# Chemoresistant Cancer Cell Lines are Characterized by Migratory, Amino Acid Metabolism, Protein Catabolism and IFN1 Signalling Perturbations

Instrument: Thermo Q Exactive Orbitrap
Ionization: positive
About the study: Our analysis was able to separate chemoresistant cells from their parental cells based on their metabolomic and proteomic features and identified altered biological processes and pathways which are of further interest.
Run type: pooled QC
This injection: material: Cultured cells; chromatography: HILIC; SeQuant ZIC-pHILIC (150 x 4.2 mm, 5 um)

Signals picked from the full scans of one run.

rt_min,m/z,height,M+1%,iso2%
10.94,499.187,7.1e6,24,-
10.98,261.088,1.4e7,10,6
10.98,343.189,6.8e6,21,-
11.01,341.262,8.0e6,21,-
11.01,389.160,5.7e6,-,-
11.03,415.776,5.8e6,-,-
11.04,280.139,7.8e6,16,-
11.06,388.157,3.6e7,-,-
11.06,139.050,1.2e7,10,-
11.06,119.055,9.8e6,-,-
11.11,150.071,8.2e6,-,-
11.11,150.037,5.6e6,-,-
11.12,104.053,2.6e7,-,-
11.12,361.146,1.6e7,15,10
11.12,171.113,5.9e6,16,-
11.14,150.058,1.2e9,5,4
11.14,133.032,1.6e8,6,4
11.15,156.072,2.6e7,-,-
11.17,255.005,1.4e7,9,-
11.17,211.980,8.8e6,-,-
11.18,253.007,2.9e7,-,-
11.18,148.061,1.4e7,7,-
11.18,150.042,5.6e6,-,-
11.24,212.095,2.7e8,-,-
11.24,138.055,1.6e7,9,-
11.24,192.138,1.1e7,-,-
11.29,157.061,1.1e7,-,-
11.29,204.134,9.8e6,-,-
11.29,413.778,7.2e6,13,-
11.33,213.099,2.1e7,-,-
11.33,409.187,1.7e7,28,4
11.33,189.074,1.3e7,7,-
11.33,214.091,1.2e7,-,-
11.33,227.079,1.0e7,-,-
11.33,416.185,9.0e6,-,-
11.33,200.105,8.1e6,-,-
11.35,205.097,3.0e8,13,1
11.38,188.071,1.1e8,-,-
11.38,218.128,2.7e7,-,-
11.39,204.087,1.7e7,-,-
11.39,222.097,1.3e7,11,-
11.47,172.133,7.1e6,15,-
11.51,244.079,6.4e6,-,-
11.73,148.097,5.8e7,6,-
11.80,104.071,2.2e7,5,-
11.83,147.065,5.8e6,-,-
11.88,267.059,7.1e6,12,-
11.89,234.077,1.8e7,-,-
11.95,130.086,7.8e7,7,-
12.00,182.048,7.8e6,7,-
12.10,257.074,2.0e7,9,-
12.10,352.171,6.3e6,16,-
12.12,118.086,1.6e9,6,-
12.12,124.100,2.9e7,-,-
12.12,119.084,6.2e6,-,-
12.13,172.133,8.6e6,11,-
12.15,118.093,1.0e7,-,-
12.15,118.070,7.8e6,-,-
12.15,118.100,7.6e6,-,-
12.17,329.174,7.2e6,14,-
12.21,189.123,9.5e6,11,-
12.24,402.144,2.1e7,20,-
12.30,327.158,2.1e7,16,-
12.35,116.077,2.4e7,-,-
12.39,116.071,4.0e9,6,-
12.39,231.134,8.8e7,11,-
12.39,122.085,6.1e7,-,-
12.39,117.068,1.5e7,-,-
12.41,138.053,2.8e7,8,-
12.41,253.116,1.1e7,11,-
12.42,219.019,1.5e7,10,47
12.44,116.079,2.8e7,-,-
12.44,116.085,2.4e7,-,-
12.44,116.059,2.0e7,-,-
12.45,116.103,1.2e7,-,-
12.45,116.055,9.9e6,-,-
12.47,342.239,8.9e6,-,-
12.50,116.082,2.1e7,-,-
12.54,158.093,9.1e6,-,-
12.60,160.133,5.2e7,9,-
12.62,133.061,5.8e6,-,-
12.63,233.124,1.5e7,13,-
12.63,276.144,6.9e6,15,-
12.65,337.087,6.5e6,17,-
12.66,191.029,8.3e6,-,-
12.69,146.118,1.8e8,8,-
12.77,162.112,8.0e8,8,-
12.80,170.092,7.2e7,7,-
12.80,204.063,1.5e7,9,-
12.85,182.081,7.0e8,9,1
12.85,165.055,7.3e7,6,-
12.85,123.044,2.0e7,8,-
12.85,213.099,1.7e7,11,-
12.85,146.081,1.4e7,8,-
12.85,147.044,9.7e6,10,-
12.85,226.045,8.7e6,10,-
12.86,136.076,5.4e7,10,-
12.86,144.102,2.4e7,9,-
12.86,119.049,9.7e6,10,-
12.86,192.108,8.1e6,-,-
12.89,393.169,1.0e7,20,-
12.92,212.095,2.2e8,-,-
12.92,175.058,2.8e7,5,-
12.92,173.092,1.2e7,8,-
12.92,214.091,1.1e7,9,-
13.01,298.095,6.0e6,13,-
13.03,175.108,3.3e7,-,-
13.04,255.101,5.8e6,-,-
13.06,326.844,1.3e7,-,-
13.07,340.259,7.5e7,42,-
13.07,324.845,2.7e7,-,-
13.10,349.117,7.5e6,-,-
13.12,237.911,1.8e7,-,-
13.15,413.778,5.9e6,-,-
13.21,259.092,9.7e6,14,-
13.27,148.097,8.0e6,-,-
13.33,166.053,1.2e8,5,4
13.35,188.035,8.5e6,6,-
13.47,104.071,1.1e7,-,-
13.47,282.118,7.0e6,12,-
13.50,194.103,5.9e6,12,-
13.51,203.053,2.4e8,7,-
13.51,414.140,1.7e7,15,6
13.51,180.087,1.5e7,-,-
13.51,198.097,7.8e6,7,-
13.56,234.077,8.7e7,8,-
13.56,247.140,2.4e7,12,-
13.67,184.073,4.0e7,-,-
13.67,332.562,3.5e7,28,-
13.67,332.095,1.7e7,15,-
13.67,310.113,1.7e7,12,-
13.68,664.116,4.5e7,29,-
13.68,686.097,1.1e7,30,-
13.76,221.018,6.4e6,-,-
13.77,125.000,1.1e7,-,-
13.77,258.132,8.9e6,-,-
13.77,284.106,6.6e6,-,-
13.79,280.092,5.6e8,-,-
13.79,537.195,1.5e7,19,-
13.80,258.110,2.6e9,9,1
13.80,104.107,9.6e6,-,-
13.80,282.097,9.0e6,-,-
13.82,302.074,2.1e7,11,-
13.83,258.081,1.8e7,-,-
13.83,258.146,8.4e6,-,-
13.85,281.095,4.9e7,-,-
13.85,258.087,2.3e7,-,-
13.85,258.056,9.3e6,-,-
13.85,262.103,8.7e6,-,-
13.95,205.068,7.2e7,7,-
14.01,309.129,3.2e7,-,-
14.13,284.080,9.9e6,11,-
14.15,351.752,1.0e7,26,-
14.18,274.910,3.2e7,-,-
14.18,442.901,6.8e6,-,-
14.19,548.866,1.3e7,-,-
14.19,632.847,1.0e7,-,-
14.19,610.865,9.9e6,12,-
14.19,716.829,9.0e6,9,-
14.21,132.066,1.3e8,5,1
14.21,318.900,2.6e7,-,-
14.21,351.250,2.5e7,-,-
14.21,486.867,8.2e6,-,-
14.21,884.793,5.8e6,-,-
14.22,128.954,2.6e8,-,-
14.22,380.900,2.1e7,-,-
14.22,358.918,1.1e7,-,-
14.22,212.936,9.8e6,-,-
14.22,694.847,9.8e6,12,-
14.22,380.874,9.1e6,-,-
14.24,296.918,2.9e7,4,-
14.24,340.882,1.8e7,-,-
14.24,446.845,7.3e6,-,-
14.25,252.928,1.1e7,-,-
14.25,800.811,7.5e6,-,-
14.27,234.918,6.2e7,-,-
14.27,464.883,1.2e7,-,-
14.27,274.935,9.4e6,-,-
14.27,778.829,6.8e6,-,-
14.27,570.847,6.2e6,12,-
14.27,424.864,5.9e6,-,-
14.28,402.882,1.1e7,-,-
14.30,526.884,2.2e7,-,-
14.30,90.055,1.3e7,-,-
14.31,168.946,6.7e7,-,-
14.31,106.972,7.5e6,-,-
14.31,323.957,5.8e6,-,-
14.33,132.063,1.5e7,-,-
14.33,132.035,1.1e7,-,-
14.34,132.056,1.0e7,-,-
14.34,114.066,7.3e6,-,-
14.36,132.069,2.4e7,-,-
14.36,90.055,1.6e7,-,-
14.36,176.041,1.3e7,-,-
14.38,622.964,6.4e6,-,-
14.39,132.077,4.0e9,4,-
14.39,133.074,4.1e7,3,-
14.39,263.146,3.0e7,10,-
14.39,216.033,8.4e6,-,-
14.41,154.059,5.6e7,5,-
